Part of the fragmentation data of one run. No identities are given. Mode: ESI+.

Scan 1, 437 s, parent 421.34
172.1416 (16)
171.1382 (100)
73.0291 (3)
57.0707 (24)

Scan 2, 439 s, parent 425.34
191.1794 (36)
137.1325 (55)
135.1169 (43)
133.1013 (30)
123.1169 (36)
121.1014 (41)
109.1015 (57)
107.0859 (34)
95.0860 (100)
81.0704 (66)

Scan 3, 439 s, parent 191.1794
191.1795 (91)
149.1324 (28)
135.1169 (93)
121.1014 (100)
109.1015 (55)
107.0859 (67)
95.0860 (90)
93.0703 (35)
81.0704 (25)
69.0705 (44)

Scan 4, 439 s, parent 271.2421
271.2422 (100)
215.1796 (44)
161.1327 (37)
149.1326 (35)
135.1170 (44)
121.1015 (45)
109.1016 (60)
107.0860 (42)
95.0861 (61)
81.0705 (35)

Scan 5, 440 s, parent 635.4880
635.4834 (100)
455.1266 (1)
363.0655 (1)
196.9412 (1)
181.0667 (1)
107.0861 (1)
89.0602 (1)

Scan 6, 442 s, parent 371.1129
339.0861 (27)
321.0759 (35)
308.0665 (21)
307.0602 (100)
293.0809 (35)
265.0858 (20)
247.0754 (26)
192.0782 (25)
167.0703 (24)
131.0493 (30)

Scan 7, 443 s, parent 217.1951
217.1951 (100)
161.1325 (55)
147.1168 (45)
135.1169 (46)
133.1012 (26)
121.1014 (60)
109.1015 (55)
107.0859 (38)
95.0859 (55)
81.0704 (30)

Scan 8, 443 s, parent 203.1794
203.1795 (100)
161.1324 (22)
147.1168 (56)
133.1012 (36)
121.1014 (34)
119.0857 (21)
109.1015 (28)
107.0859 (32)
105.0702 (18)
95.0859 (46)

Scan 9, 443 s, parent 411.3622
189.1637 (37)
177.1637 (100)
163.1481 (34)
149.1325 (43)
135.1169 (44)
121.1014 (70)
109.1015 (67)
107.0858 (50)
95.0859 (91)
81.0704 (43)

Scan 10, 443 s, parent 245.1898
245.1899 (62)
227.1794 (100)
185.1325 (34)
171.1168 (38)
161.1326 (24)
145.1012 (26)
133.1014 (30)
121.1014 (35)
107.0859 (31)
95.0859 (38)

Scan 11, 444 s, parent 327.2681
309.2576 (25)
201.1636 (30)
145.1012 (23)
135.1170 (23)
133.1013 (23)
121.1014 (100)
109.1014 (59)
107.0858 (48)
95.0859 (73)
93.0703 (30)

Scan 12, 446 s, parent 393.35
203.1792 (38)
187.1481 (38)
147.1168 (39)
137.1324 (46)
133.1012 (38)
121.1013 (38)
109.1014 (58)
107.0858 (36)
95.0859 (100)
81.0704 (66)

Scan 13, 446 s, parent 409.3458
189.1633 (92)
147.1165 (53)
135.1164 (47)
133.1010 (58)
121.1011 (76)
119.0855 (45)
109.1012 (95)
107.0857 (53)
95.0857 (100)
81.0702 (69)

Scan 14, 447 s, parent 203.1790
203.1793 (100)
161.1323 (23)
147.1166 (63)
133.1012 (36)
121.1012 (32)
119.0856 (22)
109.1014 (34)
107.0857 (26)
105.0701 (19)
95.0859 (50)

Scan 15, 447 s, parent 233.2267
233.2265 (25)
149.1327 (26)
135.1171 (71)
121.1015 (100)
107.0860 (35)
95.0861 (40)
93.0705 (39)
81.0705 (36)
79.0549 (22)
67.0550 (31)

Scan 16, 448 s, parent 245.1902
245.1903 (80)
227.1798 (100)
185.1328 (39)
171.1169 (42)
133.1015 (49)
121.1016 (67)
119.0859 (39)
109.1016 (43)
107.0860 (61)
95.0861 (57)

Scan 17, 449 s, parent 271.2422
271.2422 (100)
215.1798 (40)
201.1641 (32)
161.1325 (23)
149.1326 (21)
121.1015 (30)
109.1016 (33)
107.0859 (21)
95.0861 (32)
81.0704 (27)

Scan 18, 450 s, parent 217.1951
217.1953 (100)
161.1327 (65)
147.1170 (50)
135.1171 (44)
133.1014 (33)
121.1016 (54)
109.1016 (51)
107.0860 (35)
95.0861 (56)
81.0705 (30)

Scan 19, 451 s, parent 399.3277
177.1640 (59)
147.1170 (25)
135.1172 (39)
133.1015 (27)
127.1120 (36)
121.1015 (56)
109.1016 (87)
107.0860 (42)
95.0861 (100)
81.0705 (48)

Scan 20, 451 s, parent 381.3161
189.1639 (66)
161.1326 (69)
147.1169 (59)
135.1170 (61)
133.1013 (70)
121.1014 (76)
109.1015 (77)
107.0859 (70)
95.0860 (100)
81.0704 (67)

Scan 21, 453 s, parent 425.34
161.1324 (33)
137.1325 (46)
135.1167 (44)
133.1013 (32)
123.1169 (35)
121.1013 (44)
109.1014 (75)
107.0857 (50)
95.0859 (100)
81.0703 (61)

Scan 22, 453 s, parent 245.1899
245.1897 (100)
227.1792 (91)
161.1324 (45)
159.1169 (52)
147.1169 (46)
133.1012 (61)
121.1013 (99)
119.0856 (45)
107.0858 (77)
95.0859 (67)

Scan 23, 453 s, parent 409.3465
189.1638 (59)
175.1480 (56)
147.1163 (57)
135.1168 (53)
133.1011 (73)
121.1014 (70)
109.1015 (100)
107.0859 (69)
95.0860 (95)
81.0703 (61)

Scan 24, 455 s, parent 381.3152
175.1479 (65)
163.1480 (61)
161.1324 (90)
147.1167 (63)
133.1012 (75)
121.1013 (82)
109.1014 (78)
107.0858 (89)
95.0859 (100)
81.0703 (68)

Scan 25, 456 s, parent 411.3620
189.1636 (100)
147.1168 (37)
135.1168 (44)
133.1011 (41)
121.1013 (51)
109.1014 (53)
107.0858 (42)
95.0859 (81)
81.0703 (59)
69.0704 (42)

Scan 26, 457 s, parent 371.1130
192.0782 (100)
191.0703 (22)
187.0391 (30)
180.0782 (33)
179.0703 (12)
167.0704 (13)
161.0598 (11)
160.0519 (24)
132.0571 (24)
131.0492 (16)

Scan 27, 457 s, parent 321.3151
121.1012 (38)
109.1013 (50)
97.1015 (75)
95.0859 (80)
83.0860 (85)
81.0703 (70)
69.0704 (100)
67.0548 (42)
57.0706 (50)
55.0549 (39)

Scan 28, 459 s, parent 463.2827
463.2816 (100)
356.2287 (12)
355.2245 (85)
177.0547 (30)
145.0287 (15)
131.0468 (5)
89.0601 (2)
64.0820 (8)
64.0784 (2)

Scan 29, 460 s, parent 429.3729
311.2943 (74)
177.1638 (76)
149.1325 (35)
137.1327 (33)
135.1169 (47)
121.1015 (75)
109.1015 (72)
107.0860 (53)
95.0860 (100)
81.0704 (49)

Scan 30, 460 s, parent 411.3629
177.1637 (39)
163.1481 (33)
149.1325 (39)
135.1169 (50)
123.1171 (32)
121.1014 (67)
109.1015 (74)
107.0858 (43)
95.0860 (100)
81.0704 (50)

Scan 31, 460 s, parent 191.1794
191.1794 (100)
135.1168 (98)
121.1013 (99)
109.1015 (65)
107.0858 (63)
95.0859 (92)
93.0703 (35)
83.0860 (25)
81.0703 (27)
69.0705 (42)

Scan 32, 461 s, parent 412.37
203.1796 (26)
163.1481 (30)
149.1325 (35)
135.1168 (47)
123.1170 (34)
121.1014 (59)
109.1014 (77)
107.0858 (47)
95.0859 (100)
81.0704 (45)

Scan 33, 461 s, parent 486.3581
315.2321 (73)
191.1069 (33)
149.1325 (100)
121.1013 (22)
109.0653 (36)
107.0859 (29)
95.0860 (33)
83.0860 (37)
69.0705 (99)
57.0706 (31)

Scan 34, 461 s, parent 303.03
218.0110 (13)
213.0064 (3)
210.9902 (2)
195.9987 (4)
194.9952 (100)
176.9839 (4)
167.0001 (16)
121.1013 (2)
95.0858 (2)

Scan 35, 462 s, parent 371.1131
268.2637 (9)
192.0782 (100)
191.0703 (19)
187.0390 (28)
180.0783 (12)
177.0542 (11)
167.0701 (11)
160.0519 (21)
132.0570 (23)
131.0495 (13)

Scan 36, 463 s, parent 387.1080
215.0340 (19)
208.0729 (14)
205.0496 (100)
191.0339 (34)
187.0391 (18)
177.0546 (54)
176.0468 (20)
148.0520 (21)
147.0442 (26)
140.0468 (18)

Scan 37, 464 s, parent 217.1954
217.1953 (100)
161.1327 (55)
147.1170 (33)
123.1171 (45)
121.1015 (53)
119.0858 (25)
109.1016 (92)
107.0860 (43)
95.0861 (72)
81.0705 (27)

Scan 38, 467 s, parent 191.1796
191.1796 (86)
149.1328 (22)
135.1170 (89)
121.1015 (100)
109.1016 (58)
107.0860 (64)
95.0860 (85)
93.0704 (29)
81.0705 (22)
69.0706 (36)

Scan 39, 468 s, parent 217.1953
217.1956 (100)
161.1329 (57)
147.1172 (36)
123.1174 (39)
121.1017 (49)
119.0861 (25)
109.1017 (85)
107.0862 (40)
95.0862 (61)
81.0706 (26)

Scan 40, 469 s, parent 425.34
149.1329 (35)
137.1327 (37)
135.1171 (48)
133.1015 (35)
123.1171 (45)
121.1016 (53)
109.1017 (59)
107.0861 (40)
95.0861 (100)
81.0705 (55)

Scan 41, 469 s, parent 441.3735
175.1486 (45)
147.1171 (30)
137.1329 (77)
135.1174 (32)
123.1173 (41)
121.1017 (49)
109.1017 (62)
107.0861 (37)
95.0862 (100)
81.0706 (70)

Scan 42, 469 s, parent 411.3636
149.1330 (23)
137.1329 (81)
135.1172 (27)
123.1173 (37)
121.1017 (29)
109.1017 (50)
107.0861 (26)
95.0862 (100)
81.0706 (67)
69.0706 (28)

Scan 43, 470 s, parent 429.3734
191.1797 (55)
189.1641 (39)
149.1327 (39)
135.1171 (51)
133.1015 (39)
121.1015 (47)
109.1016 (58)
109.0652 (44)
97.0653 (43)
95.0861 (100)

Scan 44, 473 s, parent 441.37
147.1169 (30)
137.1324 (52)
135.1169 (46)
133.1013 (35)
123.1170 (36)
121.1013 (70)
109.1015 (56)
107.0858 (46)
95.0859 (100)
81.0704 (67)

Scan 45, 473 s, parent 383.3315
163.1481 (60)
161.1325 (59)
149.1325 (45)
135.1169 (56)
133.1013 (61)
121.1014 (74)
109.1015 (76)
107.0858 (60)
95.0859 (100)
81.0704 (59)

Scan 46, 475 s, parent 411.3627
175.1117 (38)
159.1169 (40)
157.1011 (34)
147.1169 (36)
121.1014 (38)
109.1014 (56)
107.0859 (41)
95.0860 (100)
81.0704 (69)
69.0705 (63)

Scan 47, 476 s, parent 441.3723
161.1327 (33)
147.1170 (31)
135.1168 (49)
123.1170 (47)
121.1013 (56)
109.1014 (100)
107.0859 (44)
95.0859 (88)
81.0704 (40)
69.0705 (43)

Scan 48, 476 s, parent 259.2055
259.2054 (100)
241.1951 (53)
189.1274 (64)
175.1482 (34)
173.1325 (79)
133.1013 (34)
121.1014 (41)
109.1014 (38)
107.0858 (36)
95.0860 (39)

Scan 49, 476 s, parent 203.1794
203.1795 (100)
161.1325 (27)
147.1168 (55)
133.1012 (37)
121.1013 (20)
119.0857 (32)
109.1015 (37)
107.0858 (34)
95.0859 (60)
81.0704 (23)

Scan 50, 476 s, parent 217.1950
217.1951 (100)
161.1325 (71)
147.1169 (50)
133.1012 (44)
123.1170 (27)
121.1013 (42)
119.0857 (32)
109.1015 (69)
107.0859 (36)
95.0860 (56)

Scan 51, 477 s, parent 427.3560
177.1636 (45)
149.1322 (30)
135.1166 (40)
123.1167 (30)
121.1011 (65)
109.1013 (78)
107.0856 (49)
95.0857 (100)
85.0651 (34)
81.0702 (43)

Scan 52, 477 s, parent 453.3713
137.1323 (94)
135.1165 (11)
133.1010 (11)
123.1168 (30)
121.1012 (16)
109.1013 (35)
107.0856 (11)
95.0857 (100)
81.0702 (73)
69.0704 (13)

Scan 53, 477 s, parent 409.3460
203.1793 (34)
189.1638 (47)
135.1168 (34)
133.1013 (39)
121.1014 (55)
109.1015 (60)
107.0858 (47)
95.0859 (100)
85.0653 (41)
81.0704 (40)

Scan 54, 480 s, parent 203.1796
203.1793 (100)
161.1324 (18)
147.1167 (55)
133.1012 (27)
119.0856 (20)
109.1014 (37)
107.0858 (43)
105.0701 (18)
95.0859 (58)
81.0703 (26)

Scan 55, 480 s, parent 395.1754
312.1198 (4)
311.1167 (46)
182.1538 (15)
109.1012 (3)
99.1000 (3)
98.0967 (100)
95.0858 (4)
81.0703 (3)
69.0704 (2)
57.0705 (3)

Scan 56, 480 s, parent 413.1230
199.0388 (53)
192.0779 (100)
191.0701 (16)
180.0778 (13)
177.0544 (11)
167.0701 (13)
161.0596 (13)
160.0518 (19)
132.0570 (22)
131.0491 (11)

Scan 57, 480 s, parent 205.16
187.1484 (10)
147.1169 (8)
145.1013 (12)
133.1013 (100)
121.1015 (14)
119.0859 (8)
113.9640 (22)
109.1015 (8)
107.0860 (9)
105.0703 (30)

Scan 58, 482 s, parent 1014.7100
1014.7050 (100)
1013.7020 (98)

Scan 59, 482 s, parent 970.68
970.6758 (100)
969.6726 (99)

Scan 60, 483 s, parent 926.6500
926.6465 (98)
925.6426 (100)

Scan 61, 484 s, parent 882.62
882.6215 (96)
881.6185 (100)

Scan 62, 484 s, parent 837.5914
837.5909 (100)

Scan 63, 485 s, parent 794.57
794.5674 (81)
793.5641 (100)

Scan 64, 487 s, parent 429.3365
231.2108 (43)
181.1225 (58)
153.1275 (81)
135.1169 (99)
123.1171 (56)
121.1015 (87)
109.1016 (72)
107.0860 (55)
95.0860 (100)
81.0705 (44)

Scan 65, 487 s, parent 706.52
706.5163 (85)
705.5131 (100)

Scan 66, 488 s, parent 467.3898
137.1329 (84)
135.1171 (18)
133.1016 (21)
123.1173 (32)
121.1018 (18)
109.1018 (40)
107.0862 (22)
95.0862 (100)
81.0706 (71)
69.0707 (17)

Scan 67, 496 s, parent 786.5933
312.2973 (11)
311.2941 (100)
133.0859 (6)
89.0601 (23)
87.0445 (2)
57.0705 (2)

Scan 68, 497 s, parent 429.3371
311.2942 (100)
181.1225 (33)
165.0910 (28)
153.1273 (46)
135.1167 (56)
123.1169 (28)
121.1013 (50)
109.1014 (38)
107.0858 (32)
95.0859 (57)

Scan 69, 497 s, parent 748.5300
748.5250 (100)
464.2552 (1)
463.2512 (4)
351.2139 (1)
95.0859 (1)

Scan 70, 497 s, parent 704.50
704.4991 (100)
420.2291 (1)
419.2256 (4)
89.0602 (1)

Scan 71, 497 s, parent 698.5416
313.3008 (2)
312.2974 (36)
311.2941 (100)
133.0859 (7)
89.0601 (22)
71.0860 (2)
57.0705 (3)

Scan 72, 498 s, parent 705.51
705.5079 (100)
420.2284 (1)
419.2276 (1)
64.0498 (2)
64.0461 (1)

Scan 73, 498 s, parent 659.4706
659.4703 (100)
376.2020 (1)
375.1985 (3)
64.0456 (1)
64.0419 (1)

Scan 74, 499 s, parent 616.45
616.4474 (100)
331.1726 (3)

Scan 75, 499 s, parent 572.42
572.4218 (100)
287.1464 (4)

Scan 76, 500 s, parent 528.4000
528.3952 (100)
243.1202 (3)

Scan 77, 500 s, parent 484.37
484.3687 (100)
199.0940 (2)
63.8979 (3)

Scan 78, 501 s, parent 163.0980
163.0980 (100)
136.0871 (37)
123.0805 (6)
122.0716 (92)
121.0641 (8)
113.9641 (17)
95.0609 (11)
81.0453 (64)
64.0524 (7)
54.0346 (76)

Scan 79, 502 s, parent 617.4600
617.4577 (100)
95.0859 (1)
81.0705 (1)

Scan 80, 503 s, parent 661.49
661.4843 (100)
89.0604 (1)

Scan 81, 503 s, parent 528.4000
528.3952 (100)
243.1200 (3)
89.0601 (2)

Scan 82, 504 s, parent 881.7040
881.6969 (100)
597.4321 (4)
109.1014 (1)

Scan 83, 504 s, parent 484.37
484.3690 (100)
199.0934 (1)
89.0600 (4)

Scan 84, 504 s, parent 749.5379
749.5345 (100)
236.1496 (1)
109.1016 (1)
107.0862 (1)
95.0861 (1)
81.0704 (1)
59.0611 (1)
58.0657 (1)

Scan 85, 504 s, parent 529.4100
529.4064 (100)
89.0602 (1)
63.8312 (2)
63.8274 (3)

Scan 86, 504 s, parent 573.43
573.4324 (100)
89.0600 (1)

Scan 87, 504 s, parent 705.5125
705.5109 (100)
704.4995 (18)

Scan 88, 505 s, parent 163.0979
163.0978 (100)
136.0869 (37)
123.0803 (8)
122.0715 (91)
121.0639 (8)
113.9639 (7)
95.0608 (11)
81.0452 (73)
63.9542 (7)
54.0346 (86)

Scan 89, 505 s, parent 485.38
485.3805 (100)
89.0601 (2)
64.0944 (3)
57.0706 (1)

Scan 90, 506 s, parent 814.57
537.2761 (4)
536.2734 (49)
535.2698 (100)
534.2623 (25)
508.2788 (4)
507.2773 (9)
462.2375 (7)
461.2330 (9)
448.2195 (3)
447.2166 (5)

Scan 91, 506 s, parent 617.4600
617.4587 (100)
109.1010 (1)
95.0860 (1)
89.0601 (1)
81.0704 (1)
67.0546 (1)
57.0706 (1)

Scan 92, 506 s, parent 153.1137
153.1135 (100)
136.0870 (33)
112.0874 (65)
111.0920 (28)
111.0801 (15)
110.0717 (25)
109.0763 (8)
95.0608 (19)
85.0766 (16)
70.0658 (17)

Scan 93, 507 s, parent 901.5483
605.2388 (8)
574.2160 (8)
573.2136 (33)
555.2021 (8)
546.2217 (20)
545.2186 (100)
529.2235 (20)
527.2078 (16)
501.2303 (17)
499.2136 (21)

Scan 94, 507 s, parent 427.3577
191.1794 (38)
149.1326 (44)
147.1169 (42)
135.1170 (50)
123.1170 (48)
121.1014 (67)
109.1015 (100)
107.0859 (50)
95.0860 (88)
81.0704 (48)

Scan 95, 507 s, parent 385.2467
385.2452 (32)
274.1237 (5)
273.1205 (100)
231.0987 (3)
160.9953 (74)
118.9737 (6)
102.0126 (40)
71.0863 (5)
64.0533 (4)
57.0707 (4)

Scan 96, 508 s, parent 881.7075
881.6970 (100)
597.4323 (4)
96.7670 (1)
81.0704 (1)

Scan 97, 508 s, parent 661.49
661.4851 (100)
89.0602 (2)

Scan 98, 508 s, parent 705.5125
705.5109 (100)
311.2934 (1)
95.0860 (1)
89.0603 (2)

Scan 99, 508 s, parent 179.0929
179.0931 (17)
161.0822 (6)
138.1025 (9)
137.0823 (100)
136.0870 (12)
110.0718 (8)
97.0401 (16)
95.0608 (27)
68.0502 (6)
56.0139 (24)

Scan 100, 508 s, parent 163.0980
163.0978 (96)
136.0870 (43)
123.0804 (6)
122.0715 (100)
121.0764 (7)
121.0637 (9)
113.9637 (6)
95.0607 (11)
81.0453 (72)
54.0346 (88)

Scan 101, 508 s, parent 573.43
573.4327 (100)
89.0602 (1)
57.0707 (1)

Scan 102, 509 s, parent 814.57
537.2769 (5)
536.2731 (50)
535.2697 (100)
534.2621 (25)
508.2781 (5)
507.2773 (9)
462.2371 (6)
461.2332 (9)
447.2177 (5)
64.0175 (3)

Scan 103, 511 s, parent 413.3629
135.1167 (76)
121.1012 (100)
107.0858 (53)
95.0859 (81)
93.0703 (58)
83.0859 (50)
81.0703 (86)
69.0705 (53)
67.0548 (47)
57.0706 (46)

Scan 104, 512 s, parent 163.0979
163.0979 (100)
136.0870 (43)
123.0805 (7)
122.0715 (98)
121.0762 (6)
121.0641 (9)
107.0858 (7)
95.0608 (13)
81.0453 (70)
54.0346 (82)

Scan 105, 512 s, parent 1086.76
1086.7567 (100)
1085.7540 (88)

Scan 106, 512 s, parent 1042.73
1042.7301 (100)
1041.7275 (88)

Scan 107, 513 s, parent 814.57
537.2773 (4)
536.2738 (50)
535.2703 (100)
534.2630 (24)
508.2808 (5)
507.2779 (11)
462.2377 (6)
461.2330 (8)
447.2172 (5)
435.2542 (3)

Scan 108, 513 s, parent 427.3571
427.3568 (12)
409.3465 (8)
97.1016 (12)
95.0860 (6)
83.0860 (100)
81.0704 (16)
71.0862 (9)
69.0705 (36)
57.0706 (12)
55.0550 (21)

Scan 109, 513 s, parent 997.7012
997.7004 (100)

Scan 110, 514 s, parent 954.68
954.6780 (100)
953.6749 (97)
953.2733 (1)

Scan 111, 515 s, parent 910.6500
910.6521 (100)
909.6492 (89)

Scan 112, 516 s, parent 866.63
866.6253 (98)
865.6218 (100)

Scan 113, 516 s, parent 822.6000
822.5988 (96)
821.5955 (100)

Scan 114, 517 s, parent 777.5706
777.5703 (100)

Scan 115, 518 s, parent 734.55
734.5468 (85)
733.5435 (100)

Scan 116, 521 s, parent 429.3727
429.3720 (64)
411.3621 (54)
175.1118 (53)
109.1015 (42)
97.1016 (35)
95.0859 (96)
81.0704 (100)
71.0861 (39)
69.0705 (48)
57.0706 (43)

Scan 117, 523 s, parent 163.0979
163.0977 (93)
140.0818 (6)
136.0870 (43)
123.0802 (6)
122.0715 (100)
121.0760 (6)
121.0639 (9)
95.0607 (12)
81.0452 (73)
54.0346 (95)

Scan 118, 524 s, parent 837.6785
837.6711 (100)
554.4082 (1)
553.4068 (3)
95.0860 (1)

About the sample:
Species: Euphorbiaceae
Mass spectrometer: Q-Exactive Plus
Preparation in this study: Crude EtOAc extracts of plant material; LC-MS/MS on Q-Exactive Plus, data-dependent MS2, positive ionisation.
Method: Q-Exactive Plus, ddMS2, positive mode
Extract: ethyl acetate
Setting: New Caledonia
Material: plant crude extract
Title: New Caledonian Euphorbiaceae part2
